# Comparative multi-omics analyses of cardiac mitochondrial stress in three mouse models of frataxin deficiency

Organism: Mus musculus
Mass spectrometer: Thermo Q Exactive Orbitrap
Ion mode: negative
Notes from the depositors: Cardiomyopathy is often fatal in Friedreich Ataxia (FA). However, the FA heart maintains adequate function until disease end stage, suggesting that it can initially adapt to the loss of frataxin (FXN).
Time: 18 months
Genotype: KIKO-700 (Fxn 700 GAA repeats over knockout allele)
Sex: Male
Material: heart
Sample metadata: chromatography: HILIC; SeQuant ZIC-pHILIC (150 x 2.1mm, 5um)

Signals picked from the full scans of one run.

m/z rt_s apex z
204.970 150 1.4e4 -
138.028 150 1.3e4 -
150.044 151 1.8e4 -
152.071 151 1.7e4 -
164.046 151 1.3e4 -
148.023 151 1.2e4 -
148.010 151 1.2e4 -
173.118 153 9.2e4 -
144.045 153 7.1e4 -
251.088 153 5.1e4 -
191.108 153 1.5e4 -
136.052 153 1.5e4 -
150.887 153 1.3e4 -
199.134 154 2.7e4 -
177.048 154 1.7e4 -
173.035 154 1.6e4 -
157.014 154 1.5e4 -
204.924 154 1.4e4 -
151.021 154 1.4e4 -
395.089 154 1.3e4 -
131.054 154 1.3e4 -
315.196 155 6.2e4 1
121.041 155 2.6e4 -
183.102 155 2.0e4 -
195.030 156 2.8e4 -
167.021 156 2.0e4 -
148.970 156 1.5e4 -
119.025 156 1.4e4 -
239.067 156 1.2e4 -
203.046 156 1.2e4 -
244.065 158 3.2e4 -
155.108 158 3.0e4 -
292.213 158 1.6e4 -
213.067 158 1.3e4 -
160.025 158 1.2e4 -
193.014 158 1.2e4 -
248.080 159 9.6e4 2
317.212 159 3.3e4 -
221.082 159 3.0e4 -
125.097 159 1.7e4 -
297.134 159 1.6e4 -
137.010 159 1.5e4 -
125.061 159 1.3e4 -
166.062 159 1.3e4 -
113.989 159 1.2e4 -
121.041 160 3.3e4 -
149.977 160 1.8e4 -
132.057 160 1.6e4 -
177.905 160 1.5e4 -
144.981 160 1.5e4 -
357.155 160 1.3e4 -
213.015 160 1.3e4 -
177.092 162 5.9e4 -
122.061 162 2.2e4 -
165.092 162 1.8e4 -
128.018 162 1.4e4 -
239.129 162 1.4e4 -
135.003 162 1.4e4 -
183.004 163 3.4e4 -
288.091 163 2.3e4 -
149.947 163 2.3e4 -
271.985 164 9.0e4 -
202.091 164 4.4e4 -
244.965 164 2.4e4 -
599.320 164 1.6e4 -
153.092 164 1.4e4 -
202.014 164 1.4e4 -
173.057 164 1.2e4 -
151.008 166 1.6e4 -
264.109 166 1.5e4 -
135.056 166 1.5e4 -
141.092 167 4.1e4 -
169.050 167 2.6e4 -
177.048 167 1.7e4 -
202.055 167 1.7e4 -
159.041 167 1.6e4 -
145.014 167 1.3e4 -
271.086 167 1.2e4 -
214.988 168 8.7e4 -
242.007 168 7.4e4 -
149.001 168 3.3e4 -
216.985 168 2.4e4 -
225.017 168 2.2e4 -
103.004 168 2.1e4 -
211.097 168 1.3e4 -
149.988 170 8.6e4 -
109.001 170 4.5e4 -
139.023 170 3.8e4 -
213.026 170 3.7e4 -
112.048 170 2.3e4 -
112.023 170 2.3e4 -
157.033 170 1.5e4 -
268.068 170 1.5e4 -
193.050 170 1.3e4 -
164.046 170 1.2e4 -
176.057 170 1.2e4 -
163.076 172 4.0e4 -
236.096 172 3.8e4 -
232.046 172 1.8e4 -
199.097 172 1.6e4 -
